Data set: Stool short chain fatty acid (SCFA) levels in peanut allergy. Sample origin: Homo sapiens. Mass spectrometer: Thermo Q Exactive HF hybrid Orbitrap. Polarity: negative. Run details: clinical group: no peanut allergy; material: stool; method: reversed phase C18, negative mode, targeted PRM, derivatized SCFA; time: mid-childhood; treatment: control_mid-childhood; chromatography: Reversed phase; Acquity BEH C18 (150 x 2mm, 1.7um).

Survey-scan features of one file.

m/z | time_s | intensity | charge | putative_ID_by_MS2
323.0061 | 491 | 6.9e4 | - |
305.0338 | 491 | 5.3e4 | - |
224.2131 | 491 | 5.0e4 | - |
224.1011 | 491 | 3.7e5 | - |
448.2036 | 491 | 2.5e5 | 1 |
327.0329 | 491 | 1.1e5 | - |
294.0984 | 491 | 9.1e4 | - |
268.0941 | 491 | 7.6e4 | - |
205.9357 | 491 | 4.8e4 | - |
325.0039 | 491 | 4.2e4 | - |
361.0827 | 491 | 4.1e4 | - |
249.9640 | 491 | 4.1e4 | - |
360.0015 | 492 | 6.5e4 | - |
317.0040 | 492 | 3.7e4 | - |
222.0886 | 492 | 1.0e7 | 1 | C10H12N3O3-
403.1012 | 492 | 3.9e5 | 1 |
223.0857 | 492 | 1.2e5 | - |
258.0653 | 493 | 6.3e5 | 1 |
484.1802 | 493 | 6.6e4 | - |
184.9154 | 493 | 7.7e4 | - |
453.2864 | 493 | 6.3e4 | 1 |
290.0762 | 493 | 4.8e4 | - |
336.0819 | 493 | 3.8e4 | - |
285.0843 | 494 | 1.8e5 | - |
458.1437 | 494 | 1.0e5 | 1 |
407.2809 | 494 | 4.6e4 | - |
205.9355 | 495 | 3.8e4 | - |
225.1676 | 495 | 5.6e4 | - |
322.1603 | 496 | 8.4e4 | 1 |
184.9154 | 496 | 6.7e4 | - |
194.9238 | 497 | 5.6e4 | - |
325.0946 | 498 | 6.3e4 | 1 |
226.9971 | 499 | 4.5e4 | - |
173.9256 | 499 | 6.2e4 | - |
194.9238 | 499 | 5.4e4 | - |
184.9154 | 502 | 7.2e4 | - |
316.1979 | 503 | 2.9e5 | 1 |
379.1938 | 503 | 5.7e4 | 1 |
322.1603 | 505 | 6.8e4 | 1 |
417.1171 | 506 | 2.9e5 | 1 |
184.9154 | 506 | 6.9e4 | - |
226.9972 | 507 | 4.5e4 | - |
388.1713 | 507 | 4.2e4 | - |
205.9355 | 507 | 3.9e4 | - |
306.0735 | 508 | 8.8e4 | 1 |
300.0993 | 508 | 2.0e5 | 1 |
346.1049 | 508 | 1.4e5 | - |
191.9458 | 508 | 7.6e4 | - |
336.0762 | 508 | 3.8e4 | 1 |
363.0953 | 508 | 7.5e4 | 1 |
310.1604 | 510 | 5.0e4 | 1 |
307.1415 | 510 | 6.6e4 | 1 |
205.9355 | 511 | 3.8e4 | - |
274.1453 | 514 | 9.1e4 | 1 |
194.9239 | 514 | 6.3e4 | - |
205.9355 | 514 | 4.0e4 | - |
191.9458 | 516 | 7.1e4 | - |
163.8966 | 516 | 4.3e4 | - |
205.9355 | 516 | 3.9e4 | - |
222.0519 | 517 | 9.9e4 | 1 |
379.2343 | 518 | 1.0e5 | 1 |
456.1281 | 518 | 8.7e4 | 1 |
191.9458 | 518 | 7.1e4 | - |
205.9355 | 518 | 4.6e4 | - |
423.0833 | 519 | 5.8e4 | 1 |
387.1065 | 519 | 9.4e5 | 1 |
450.1022 | 519 | 7.3e4 | 1 |
373.1561 | 519 | 3.9e4 | 1 |
310.1604 | 519 | 2.6e5 | 1 |
191.9458 | 523 | 7.4e4 | - |
205.9355 | 523 | 3.9e4 | - |
194.9239 | 524 | 6.3e4 | - |
205.9356 | 526 | 4.0e4 | - |
471.2428 | 526 | 1.7e5 | 1 |
263.8778 | 529 | 3.8e4 | - |
165.9783 | 529 | 4.3e4 | 1 |
473.2187 | 530 | 4.2e4 | 1 |
465.2473 | 530 | 8.6e4 | 1 |
482.2376 | 530 | 5.3e4 | 1 |
205.9355 | 531 | 3.9e4 | - |
194.9239 | 531 | 6.1e4 | - |
205.9356 | 531 | 4.2e4 | - |
226.9973 | 532 | 4.4e4 | - |
352.8541 | 532 | 3.9e4 | - |
181.9759 | 535 | 4.0e4 | - |
401.1220 | 536 | 3.8e5 | 1 |
464.1177 | 536 | 6.4e4 | 1 |
437.0988 | 536 | 5.1e4 | 1 |
215.1287 | 538 | 1.4e5 | 1 |
334.1025 | 539 | 4.5e4 | - |
266.1149 | 539 | 7.0e5 | 1 |
329.1107 | 539 | 4.6e4 | 1 |
344.1447 | 540 | 3.9e4 | 1 |
213.0151 | 541 | 1.7e5 | - |
401.1220 | 546 | 7.4e4 | 1 |
205.9355 | 546 | 4.0e4 | - |
303.9139 | 546 | 2.5e5 | - |
470.1436 | 546 | 5.1e4 | 1 |
192.9284 | 547 | 1.5e5 | - |
194.9239 | 547 | 6.2e4 | - |
245.1606 | 547 | 8.9e5 | 1 |
281.1375 | 547 | 4.7e4 | 1 |
308.1566 | 547 | 6.6e4 | - |
244.1543 | 548 | 1.2e5 | - |
171.9801 | 548 | 1.1e5 | 1 |
453.2865 | 549 | 5.6e5 | 1 |
407.2808 | 549 | 2.2e5 | 1 |
475.2683 | 549 | 1.4e5 | 1 |
262.0472 | 549 | 4.5e4 | 1 |
324.1760 | 549 | 5.9e4 | 1 |
415.1378 | 550 | 7.2e4 | 1 |
321.1571 | 550 | 3.7e4 | 1 |
299.1000 | 551 | 2.0e5 | 1 |
237.1012 | 551 | 4.1e4 | - |
236.1040 | 551 | 4.0e6 | 1 |
272.0811 | 551 | 2.3e5 | 1 |
183.0041 | 551 | 1.2e5 | 1 |
226.9974 | 553 | 4.4e4 | - |
307.0510 | 553 | 4.0e4 | - |
359.1540 | 554 | 2.6e5 | - |
345.0859 | 554 | 3.7e4 | - |
313.1484 | 554 | 7.9e5 | 1 |
458.0713 | 554 | 4.6e5 | 1 |
363.0970 | 554 | 1.4e5 | - |
342.0516 | 554 | 1.3e5 | - |
282.1347 | 554 | 8.4e4 | - |
321.1768 | 554 | 6.1e4 | - |
325.0871 | 554 | 4.7e4 | - |
479.2118 | 554 | 3.9e4 | - |
245.1604 | 555 | 1.3e8 | 1 |
281.1375 | 555 | 8.9e6 | 1 |
491.3291 | 555 | 2.5e6 | 1 |
308.1566 | 555 | 2.1e6 | 1 |
291.1664 | 555 | 1.9e6 | 1 |
246.1584 | 555 | 1.3e6 | 1 |
390.0837 | 555 | 3.6e5 | 1 |
335.1927 | 555 | 1.3e5 | - |
347.0861 | 555 | 1.3e5 | 1 |
344.0494 | 555 | 1.0e5 | - |
343.0595 | 555 | 7.2e4 | - |
345.0573 | 555 | 5.4e4 | - |
381.1360 | 555 | 5.2e4 | - |
327.0851 | 555 | 5.2e4 | - |
205.9355 | 555 | 4.4e4 | - |
386.0890 | 555 | 4.3e4 | - |
375.1190 | 555 | 3.9e4 | - |
244.1546 | 555 | 1.7e7 | - |
280.1312 | 555 | 1.1e6 | - |
490.3229 | 555 | 6.0e5 | - |
282.1283 | 555 | 3.6e5 | - |
290.1602 | 555 | 2.5e5 | - |
242.1768 | 555 | 1.9e5 | 1 |
489.3166 | 555 | 1.2e5 | - |
360.1575 | 555 | 6.9e4 | - |
380.0549 | 555 | 6.5e4 | - |
389.0776 | 555 | 6.2e4 | - |
358.1478 | 555 | 4.7e4 | - |
343.1378 | 555 | 4.3e4 | - |
243.1485 | 556 | 2.2e6 | - |
343.1283 | 556 | 8.6e4 | - |
304.1437 | 556 | 4.3e4 | - |
333.1771 | 556 | 4.2e4 | - |
279.1249 | 556 | 1.6e5 | - |
157.0110 | 556 | 7.0e4 | - |
457.0648 | 556 | 6.3e4 | - |
289.1539 | 556 | 4.9e4 | - |
242.1422 | 557 | 3.4e5 | - |
307.1503 | 557 | 2.9e5 | - |
312.1421 | 557 | 9.0e4 | - |
278.1186 | 557 | 3.6e4 | - |
158.9778 | 557 | 9.5e4 | - |
191.9458 | 557 | 7.9e4 | - |
241.1358 | 557 | 5.0e4 | - |
227.8943 | 557 | 4.3e4 | - |
385.0909 | 557 | 4.3e4 | - |
306.1440 | 558 | 4.4e4 | - |
170.9436 | 558 | 6.5e4 | 1 |
274.0782 | 558 | 8.6e4 | 1 |
304.0918 | 559 | 4.2e4 | - |
236.1041 | 559 | 4.7e6 | 1 |
272.0811 | 559 | 2.6e5 | 1 |
433.0941 | 559 | 4.2e4 | 1 |
299.1000 | 559 | 2.0e5 | 1 |
237.1013 | 559 | 4.5e4 | - |
282.1098 | 559 | 4.5e4 | - |
332.9952 | 559 | 3.8e4 | - |
225.1496 | 561 | 7.2e4 | - |
409.0908 | 561 | 6.2e4 | 1 |
326.1883 | 561 | 4.4e4 | 1 |
303.9139 | 561 | 2.4e5 | - |
209.9266 | 562 | 1.0e5 | - |
342.2137 | 562 | 6.6e4 | 1 |
352.8541 | 562 | 4.0e4 | - |
192.9284 | 563 | 1.7e5 | - |
394.0758 | 563 | 1.2e5 | 1 |
367.0568 | 563 | 6.8e4 | 1 |
331.0802 | 564 | 5.3e5 | 1 |
377.0857 | 564 | 4.8e4 | 1 |
399.0676 | 564 | 4.1e4 | - |
205.9356 | 565 | 3.9e4 | - |
194.9239 | 565 | 6.4e4 | - |
198.9360 | 566 | 7.3e4 | - |
427.1014 | 567 | 6.7e5 | 1 |
490.0973 | 567 | 5.1e4 | 1 |
300.0994 | 567 | 2.5e5 | 1 |
495.0891 | 567 | 5.3e4 | 1 |
374.0171 | 570 | 6.2e4 | - |
321.0475 | 570 | 5.5e4 | - |
319.0494 | 570 | 4.9e4 | - |
339.0195 | 570 | 4.6e4 | - |
213.0151 | 570 | 4.4e4 | - |
196.1167 | 570 | 3.8e4 | - |
409.0362 | 570 | 3.7e4 | - |
307.1107 | 570 | 8.0e5 | 1 |
452.0335 | 570 | 4.3e5 | 1 |
353.1163 | 570 | 2.5e5 | 1 |
297.1287 | 570 | 1.8e5 | - |
357.0592 | 570 | 1.2e5 | - |
206.9725 | 570 | 1.1e5 | - |
315.1395 | 570 | 5.2e4 | - |
205.9355 | 570 | 4.7e4 | - |
382.0508 | 570 | 3.7e4 | - |
239.1228 | 571 | 1.4e8 | 1 |
275.1000 | 571 | 8.7e6 | 1 |
479.2538 | 571 | 2.8e6 | 1 |
302.1189 | 571 | 2.0e6 | 1 |
285.1287 | 571 | 1.9e6 | 1 |
240.1203 | 571 | 1.4e6 | 1 |
384.0460 | 571 | 4.4e5 | 1 |
341.0484 | 571 | 1.3e5 | 1 |
337.0220 | 571 | 1.1e5 | - |
276.0970 | 571 | 1.1e5 | - |
337.0908 | 571 | 7.7e4 | - |
157.0111 | 571 | 7.6e4 | - |
380.0514 | 571 | 5.1e4 | - |
339.0483 | 571 | 4.7e4 | - |
450.0383 | 571 | 4.3e4 | - |
311.9347 | 571 | 3.7e4 | - |
238.1171 | 571 | 6.2e5 | - |
336.0140 | 571 | 1.5e5 | - |
329.1551 | 571 | 1.4e5 | - |
178.9772 | 571 | 9.3e4 | - |
338.0119 | 571 | 8.6e4 | - |
327.1395 | 571 | 5.5e4 | - |
486.1753 | 571 | 5.2e4 | - |
274.0937 | 571 | 4.6e4 | - |
375.0984 | 571 | 4.5e4 | - |
223.1280 | 571 | 3.7e4 | - |
476.2349 | 572 | 8.4e4 | 1 |
236.1044 | 573 | 3.2e6 | 1 |
363.9886 | 573 | 3.8e4 | - |
272.0811 | 573 | 2.0e5 | - |
170.9435 | 573 | 6.6e4 | - |
299.1001 | 573 | 6.6e4 | - |
274.0783 | 573 | 6.2e4 | - |
329.2337 | 574 | 5.4e4 | - |
256.0728 | 574 | 6.6e4 | 1 |
266.1310 | 574 | 5.4e4 | - |
170.9436 | 574 | 6.0e4 | - |
336.1762 | 575 | 6.5e4 | - |
312.1366 | 575 | 5.1e4 | - |
194.9239 | 578 | 6.9e4 | - |
250.9269 | 579 | 4.6e4 | - |
194.9239 | 580 | 6.0e4 | - |
437.2763 | 581 | 6.6e4 | - |
318.0927 | 581 | 5.5e4 | 1 |
265.1483 | 582 | 7.3e4 | - |
192.0411 | 585 | 8.6e4 | 1 |
178.9772 | 585 | 6.5e4 | - |
222.0520 | 587 | 7.2e4 | 1 |
171.9801 | 589 | 2.5e5 | 1 |
205.9356 | 590 | 3.9e4 | - |
194.9239 | 592 | 6.7e4 | - |
366.9795 | 592 | 6.1e4 | 1 |
170.9437 | 592 | 6.0e4 | - |
270.0888 | 592 | 5.1e6 | 1 |
333.0846 | 592 | 3.3e5 | 1 |
306.0655 | 592 | 3.2e5 | 1 |
271.0863 | 592 | 4.5e4 | 1 |
338.0764 | 593 | 1.2e5 | 1 |
205.9356 | 593 | 3.9e4 | - |
499.1983 | 593 | 6.0e4 | - |
229.1446 | 599 | 7.8e4 | 1 |
205.9356 | 600 | 3.8e4 | - |
188.9511 | 602 | 3.7e4 | 1 |
414.1175 | 603 | 1.0e5 | 1 |
210.0961 | 604 | 4.2e4 | 1 |
426.1176 | 604 | 7.9e4 | 1 |
443.0964 | 605 | 4.6e4 | 1 |
164.0458 | 606 | 1.6e6 | 1 |
210.0518 | 606 | 1.4e5 | 1 |
200.0229 | 606 | 1.2e5 | 1 |
379.0802 | 607 | 8.4e4 | 1 |
451.2709 | 609 | 6.5e4 | 1 |
170.9437 | 609 | 5.9e4 | - |
206.0569 | 612 | 5.3e4 | 1 |
191.9458 | 614 | 6.2e4 | - |
338.1919 | 615 | 1.0e5 | 1 |
335.1730 | 615 | 8.6e4 | 1 |
216.9656 | 616 | 1.4e6 | 1 |
191.9458 | 617 | 6.2e4 | - |
191.9458 | 622 | 6.8e4 | - |
178.9772 | 625 | 5.5e4 | - |
334.1211 | 627 | 4.5e4 | 1 |
250.1198 | 636 | 7.8e4 | 1 |
372.1761 | 636 | 5.6e4 | 1 |
170.9436 | 636 | 5.3e4 | - |
205.9356 | 637 | 3.7e4 | - |
495.3184 | 639 | 4.3e4 | 1 |
170.9436 | 639 | 5.5e4 | - |
261.1891 | 640 | 4.8e4 | 1 |
170.9436 | 641 | 5.0e4 | - |
298.1566 | 642 | 4.6e4 | - |
397.0907 | 643 | 5.0e4 | 1 |
250.1198 | 645 | 4.4e5 | 1 |
170.9436 | 646 | 5.3e4 | - |
216.9656 | 647 | 1.2e5 | 1 |
199.0761 | 647 | 3.9e4 | 1 |
191.9458 | 647 | 5.8e4 | - |
170.9436 | 649 | 5.5e4 | - |
170.9436 | 650 | 5.6e4 | - |
299.0637 | 650 | 5.4e4 | 1 |
236.0677 | 651 | 5.9e5 | 1 |
272.0448 | 651 | 5.3e4 | 1 |
193.0866 | 651 | 4.8e4 | 1 |
278.1341 | 652 | 5.2e4 | 1 |
324.1397 | 652 | 4.6e4 | 1 |
170.9436 | 653 | 5.6e4 | - |
170.9436 | 654 | 5.6e4 | - |
243.1602 | 655 | 1.1e5 | 1 |
447.1351 | 655 | 5.9e4 | 1 |
335.0526 | 656 | 3.9e4 | - |
170.9436 | 657 | 5.1e4 | - |
206.0568 | 658 | 2.0e5 | 1 |
